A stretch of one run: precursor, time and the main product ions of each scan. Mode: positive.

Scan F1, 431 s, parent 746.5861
746.586 65
730.561 12
729.560 28
315.300 11
221.146 16
177.118 58
133.091 100
113.136 10
89.063 44
85.104 12

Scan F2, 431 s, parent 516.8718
515.366 38
514.833 36
514.329 32
333.200 17
289.171 15
221.149 16
177.119 60
144.082 24
133.090 100
89.063 76

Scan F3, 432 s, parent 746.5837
746.584 53
730.561 12
729.558 23
221.146 15
177.118 49
133.090 100
117.095 10
113.136 8
89.063 47
85.105 9

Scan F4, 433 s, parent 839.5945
839.595 100
837.580 2
836.645 1
835.649 1
177.117 1
133.090 1
89.063 1

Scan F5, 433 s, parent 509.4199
507.344 56
375.210 9
333.197 20
289.171 13
283.184 11
177.118 53
133.091 100
89.062 93
85.104 28
71.089 15

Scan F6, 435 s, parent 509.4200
507.342 19
333.199 15
327.212 11
289.171 13
177.118 34
134.094 8
133.091 100
89.063 83
85.105 21
71.088 10

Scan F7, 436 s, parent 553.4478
551.374 9
519.351 6
371.239 8
221.145 8
177.118 43
134.095 6
133.090 100
89.063 79
85.105 17
71.088 6

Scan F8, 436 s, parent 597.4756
595.399 7
270.324 10
221.147 8
177.118 45
133.090 100
117.095 6
89.063 68
87.047 6
85.104 13
71.088 7

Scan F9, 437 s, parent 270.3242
270.324 100
251.089 3
233.075 2
207.061 2
161.070 3
158.158 2
145.021 2
85.104 11
71.090 7
69.072 2

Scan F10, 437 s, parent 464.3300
333.198 15
289.171 11
283.184 10
239.156 9
177.118 34
165.097 13
133.090 100
89.063 86
85.105 21
71.088 17

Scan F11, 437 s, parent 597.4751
270.323 16
221.146 9
177.118 47
134.093 8
133.090 100
127.153 9
117.094 8
89.063 68
85.104 17
71.088 10

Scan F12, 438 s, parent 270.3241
270.324 100
251.091 4
207.056 7
183.086 3
158.161 4
145.023 3
85.104 11
71.089 7

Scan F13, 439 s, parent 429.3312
429.332 100
406.268 1
321.130 1
277.104 1
251.088 1
207.060 1
133.090 1
89.064 1

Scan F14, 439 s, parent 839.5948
839.595 100
836.649 1
835.643 1
177.118 1
133.091 1
89.063 1

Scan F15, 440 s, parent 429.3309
429.332 100
427.316 1
406.270 1
277.103 1
251.088 2
233.079 1
177.118 1
133.091 1
95.087 1
89.063 2

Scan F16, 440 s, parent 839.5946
839.595 100
836.645 1
177.118 1
133.090 1
89.064 1

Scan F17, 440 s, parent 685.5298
619.456 13
270.325 10
221.145 10
183.217 15
177.118 55
134.094 9
133.090 100
117.094 9
89.063 55
85.104 13

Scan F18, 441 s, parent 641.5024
325.208 12
221.145 9
183.218 15
177.118 48
134.094 11
133.090 100
127.153 9
117.095 8
89.063 63
85.104 16

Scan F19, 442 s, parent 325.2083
325.208 100
269.143 14
251.049 3
207.021 6
187.227 7
186.228 46
184.213 9
98.978 5

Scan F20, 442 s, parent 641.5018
575.430 9
337.115 8
325.208 16
221.145 10
183.217 12
177.118 47
134.094 8
133.090 100
89.063 72
85.104 14

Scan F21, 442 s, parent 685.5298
682.461 8
620.460 8
619.459 24
183.217 16
177.118 53
133.090 100
127.151 9
117.094 10
89.063 56
85.104 9

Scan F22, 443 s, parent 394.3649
251.055 12
196.130 13
195.130 89
177.118 15
157.104 11
151.102 11
133.089 100
89.062 75
85.104 31
71.088 34

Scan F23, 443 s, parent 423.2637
237.060 5
199.007 14
181.999 5
180.996 100
162.984 35
153.000 45
134.989 11

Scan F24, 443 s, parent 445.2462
445.246 11
443.348 100
389.182 5
333.118 2
315.107 3
259.043 3
179.074 3

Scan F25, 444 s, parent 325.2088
325.210 100
295.077 8
293.072 8
251.055 12
249.048 7
207.021 9
186.227 71
162.997 8

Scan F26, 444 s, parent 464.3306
446.343 17
252.175 34
199.006 16
180.996 74
177.117 28
162.985 18
153.000 17
133.090 94
89.063 100
85.104 25

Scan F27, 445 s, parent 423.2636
237.060 4
199.007 15
181.999 5
180.996 100
162.984 35
153.000 47
134.989 13

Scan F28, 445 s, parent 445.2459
445.246 11
443.348 100
389.182 5
333.118 2
315.107 4
259.043 3
179.074 4

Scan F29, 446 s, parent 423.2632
237.060 4
199.006 15
181.999 5
180.995 100
162.984 37
154.003 2
153.000 53
134.988 13
133.090 3
89.063 4

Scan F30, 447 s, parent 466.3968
463.320 6
283.183 14
239.157 10
183.216 8
180.995 10
177.118 27
133.090 91
89.063 100
85.104 28
71.089 10

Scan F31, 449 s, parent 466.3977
464.345 7
463.321 7
283.184 14
195.130 7
177.117 15
133.090 68
95.088 6
89.063 100
85.104 20
71.088 9

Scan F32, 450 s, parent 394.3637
377.335 22
196.132 18
195.129 100
177.117 20
159.122 9
151.101 19
133.090 84
89.063 94
85.105 46
71.088 17

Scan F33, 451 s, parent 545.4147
545.414 100
543.400 2
488.376 1
487.373 2

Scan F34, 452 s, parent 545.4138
545.415 100
543.401 2
487.376 1

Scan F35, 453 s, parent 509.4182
327.210 7
283.183 12
183.215 7
177.117 30
149.064 12
133.090 100
117.095 8
89.062 84
85.104 17
71.088 13

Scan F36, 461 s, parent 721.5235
721.524 100
719.499 1
719.459 1
718.504 1

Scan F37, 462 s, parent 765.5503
765.551 100
763.515 1
762.524 1
177.115 1
133.090 1

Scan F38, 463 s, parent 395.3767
395.377 54
173.137 30
159.122 93
147.120 50
145.105 100
133.104 45
131.088 30
105.073 30
95.088 30
81.072 27

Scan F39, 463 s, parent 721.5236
721.524 100
719.490 1
718.497 1
133.088 1

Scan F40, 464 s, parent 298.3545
298.354 100
258.274 5
256.269 28
85.104 7

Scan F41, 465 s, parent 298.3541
298.355 100
257.273 3
256.270 13
85.102 4

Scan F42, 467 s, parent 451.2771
451.278 100
449.332 5
435.337 6
395.212 6
383.344 4
233.160 7
229.165 7
205.165 10
133.090 6
89.063 4

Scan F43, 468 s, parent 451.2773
451.277 100
449.423 8
449.341 9
395.215 11
383.341 8
239.157 5
205.167 5
133.089 18
109.105 6
89.062 8

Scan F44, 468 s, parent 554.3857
554.385 100
552.350 1
551.868 1
551.368 2
327.207 1
177.115 1
175.138 2
133.091 2
117.094 1
89.062 1

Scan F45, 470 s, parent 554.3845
554.385 100
552.393 1
552.354 1
551.386 1
389.261 1
313.206 1
177.116 1
175.136 1
133.090 2
117.094 1

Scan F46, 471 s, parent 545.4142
545.414 100
543.394 2
543.341 1
505.345 1
447.303 2
389.261 2
331.220 1
313.203 1
175.136 1
117.093 1

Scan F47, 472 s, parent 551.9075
550.393 37
549.389 100
505.350 2
175.135 2
133.089 2
117.093 3

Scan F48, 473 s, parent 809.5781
809.577 100
807.562 1
807.492 1
806.537 1
337.115 1
184.078 1
177.119 1
133.089 1

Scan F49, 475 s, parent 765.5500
765.549 100
763.520 1
762.607 1
762.558 1
762.501 1
450.316 1
449.314 6
133.089 1

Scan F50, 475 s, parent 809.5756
809.575 100
807.559 7
807.516 6
806.543 5
805.574 2
338.117 2
337.111 5
261.110 2
184.079 5
133.089 2

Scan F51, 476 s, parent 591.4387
591.445 5
589.442 60
429.383 4
413.377 5
412.375 35
411.371 100

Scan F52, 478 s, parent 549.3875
549.387 100
547.415 7
547.368 9
547.298 1
546.418 24
545.419 1
421.229 1
381.198 1
337.109 1
142.064 1

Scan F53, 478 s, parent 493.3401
493.340 100
491.343 24
491.288 4
449.313 7
441.221 4
439.201 7
363.178 7
307.110 4
133.090 4
89.061 4

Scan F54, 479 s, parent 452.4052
450.315 32
449.315 92
438.355 17
437.355 100
419.344 13
239.154 13
175.156 11
159.121 13
133.090 20
89.062 16

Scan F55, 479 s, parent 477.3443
477.344 100
475.332 3
474.351 1
419.241 2
364.182 5
363.179 27
308.120 7
307.116 31
252.058 4
251.053 32

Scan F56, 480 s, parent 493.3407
493.340 100
491.404 5
491.341 34
491.281 6
467.323 7
450.315 15
449.314 29
441.222 16
363.177 19
133.090 6

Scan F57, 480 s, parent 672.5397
672.538 38
670.448 82
670.391 27
669.469 100
669.431 93
653.445 31
635.408 29
479.355 31
177.120 46
133.089 72

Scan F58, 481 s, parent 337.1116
337.112 100
335.233 6
335.190 11

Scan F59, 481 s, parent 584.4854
582.890 32
582.372 31
581.373 22
567.461 29
519.274 24
371.235 36
197.235 20
177.116 53
133.089 100
89.062 86

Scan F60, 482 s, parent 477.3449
477.342 54
475.346 13
475.319 14
419.244 10
364.183 17
363.181 83
308.120 15
307.116 100
252.056 16
251.053 82

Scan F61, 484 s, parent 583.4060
583.406 100
581.384 1
580.402 1
447.304 1
389.262 1
331.219 1
267.163 1
175.137 1
133.089 1
117.093 1

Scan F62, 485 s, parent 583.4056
583.406 100
581.425 1
581.375 1
580.391 1
563.385 1
447.302 1
389.257 1
331.212 1
175.136 1
117.093 1

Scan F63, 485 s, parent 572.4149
570.407 51
569.402 79
563.390 39
505.341 63
447.302 83
389.261 67
337.114 34
331.218 37
175.138 38
117.094 100

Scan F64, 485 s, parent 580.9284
579.404 50
578.395 57
577.890 100
577.389 52
505.346 49
447.300 75
389.257 59
313.209 34
175.138 63
117.093 58

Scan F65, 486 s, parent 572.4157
570.414 42
569.414 100
563.390 33
505.345 46
447.304 38
389.259 32
331.216 21
175.138 35
157.106 21
117.094 38

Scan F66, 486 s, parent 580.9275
579.390 10
563.392 10
389.258 13
264.006 11
263.002 100
244.989 21
235.005 33
199.005 12
180.994 41
117.094 21

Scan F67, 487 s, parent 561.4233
561.425 29
559.427 100
558.421 8
558.360 17
261.149 14
175.142 6
149.065 5
117.093 6
87.046 8
79.068 6

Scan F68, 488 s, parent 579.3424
319.065 17
264.006 9
263.001 100
244.989 21
237.057 10
235.005 32
219.010 8
199.006 10
180.994 47
162.982 10

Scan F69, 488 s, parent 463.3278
463.328 100
461.333 24
383.320 3

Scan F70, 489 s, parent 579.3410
319.065 15
264.005 10
263.001 100
244.990 20
237.057 9
235.005 35
219.010 10
216.994 9
199.005 9
180.994 50

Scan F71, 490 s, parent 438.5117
438.513 100
423.336 6
353.287 3
107.086 2

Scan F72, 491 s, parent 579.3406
319.065 13
264.005 9
263.001 100
244.990 21
235.005 41
219.010 10
216.995 11
180.994 54
162.983 11
152.999 10

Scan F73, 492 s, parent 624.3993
622.041 100
558.026 4
540.016 10
477.998 4
476.001 2
393.978 2
263.001 5

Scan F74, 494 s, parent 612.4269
612.427 100
610.428 3
609.921 4
609.866 1
609.420 6
609.352 2
317.176 5
315.105 2
269.144 1
117.093 2

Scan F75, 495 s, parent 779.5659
779.565 100
777.547 3
776.548 2
355.271 1
337.115 2
184.072 1
133.086 1

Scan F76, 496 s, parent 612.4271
612.428 100
609.927 1
609.426 2
609.356 1
317.178 2
315.103 2
269.144 1
180.995 1
175.137 1
117.093 1

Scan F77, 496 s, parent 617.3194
617.319 100
615.447 18
614.441 19
613.931 30
558.027 22
540.018 71
478.000 31
315.104 32
269.142 22
259.041 14

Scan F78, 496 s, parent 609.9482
608.436 45
608.391 36
607.430 100
447.302 36
389.261 32
283.267 34
215.135 39
175.137 55
143.038 36
117.094 53

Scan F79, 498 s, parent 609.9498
608.424 58
607.423 78
563.390 90
447.303 81
417.244 53
389.258 79
283.269 55
209.063 63
175.138 100
117.094 100

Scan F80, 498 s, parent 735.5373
735.537 100
733.510 10
733.430 4
732.607 2
732.485 5
731.961 2
566.342 2
184.077 3
89.062 3

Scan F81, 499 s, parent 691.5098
691.511 100
689.515 3
689.453 4
688.962 1
688.467 2
661.464 1
497.321 1
309.282 1
261.120 2
184.076 3

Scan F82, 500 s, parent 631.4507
631.451 100
629.931 8
629.466 60
628.923 37
628.424 66
628.349 5
505.291 5
333.174 7
226.956 5
90.978 4

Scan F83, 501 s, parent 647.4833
647.483 100
645.450 9
644.445 3
613.429 4
612.936 8
612.424 8
531.383 2
505.288 2
337.113 23
184.079 2

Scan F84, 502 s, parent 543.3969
543.397 100
541.413 11
541.323 2
540.384 4
337.112 2
249.150 3
233.118 2
223.064 1

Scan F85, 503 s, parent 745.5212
745.522 100
743.935 1
743.492 1
743.441 1
742.568 1
742.474 1
311.291 1
310.288 1
309.283 1

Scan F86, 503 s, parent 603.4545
603.456 100
601.445 5
601.324 10
528.247 4
527.252 7
505.339 4
499.250 9
447.299 6
389.264 5
115.078 4

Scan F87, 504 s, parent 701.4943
701.494 100
699.480 1
311.292 1
310.291 1
309.285 1
226.956 1
185.082 1
184.077 19

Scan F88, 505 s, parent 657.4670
657.467 100
655.461 1
655.425 1
655.360 1
654.447 1
310.290 1
309.283 1
133.087 1

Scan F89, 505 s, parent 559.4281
559.425 100
557.417 6
557.383 6
556.378 4
520.323 3
519.310 3
337.109 3
261.150 5
89.062 3

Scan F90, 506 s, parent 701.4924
701.493 55
699.500 4
699.452 4
697.901 2
226.955 3
185.082 6
184.077 100

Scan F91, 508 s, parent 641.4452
641.447 100
639.432 2
638.493 1
638.428 1
447.303 1
389.262 1
305.162 1
186.128 1
175.138 1
117.092 1

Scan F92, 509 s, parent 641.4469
641.448 100
639.437 1
638.928 1
638.432 1
447.300 1
389.256 1
305.163 1
233.180 1
175.138 1
117.093 2

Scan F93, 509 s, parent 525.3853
525.386 100
523.611 20
523.369 11
522.606 51
522.508 2
522.356 1
211.099 2
184.894 2

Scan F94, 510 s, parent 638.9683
636.456 45
635.439 44
621.440 46
563.386 45
505.345 52
447.300 53
389.259 52
233.182 49
175.138 63
117.093 100

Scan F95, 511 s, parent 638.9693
637.445 82
563.390 51
505.342 56
447.300 100
389.257 99
331.215 52
233.176 56
186.128 51
175.136 72
117.094 99

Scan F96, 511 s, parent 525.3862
525.385 53
523.609 36
523.369 28
523.303 2
522.607 100
522.346 4
270.319 3
211.099 2
184.893 4

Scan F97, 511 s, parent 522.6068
522.607 100
519.357 3
519.279 2
441.362 2
313.283 2
309.283 2
270.321 3
252.879 3
209.080 2
184.894 2

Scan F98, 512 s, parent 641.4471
641.447 100
639.443 1
563.389 1
505.342 1
447.300 1
389.259 1
331.215 1
313.202 1
175.136 1
117.094 1

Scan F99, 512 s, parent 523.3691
523.368 100
521.354 36
521.267 4
520.605 4
520.273 9
441.362 4
320.876 4
270.320 8
252.882 6
184.892 8

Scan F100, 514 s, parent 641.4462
641.447 100
639.437 1
563.390 1
505.343 1
447.302 1
389.257 1
313.204 1
303.150 1
175.137 1
117.093 1

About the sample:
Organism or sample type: Homo sapiens
Acquired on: impact
Sample: material: feces; clinical group: healthy; method: C18 reverse phase, positive ESI, Bruker Maxis Impact; extract: methanol-water (1:1)
Title: SEED Grants - - Fecal
Accession: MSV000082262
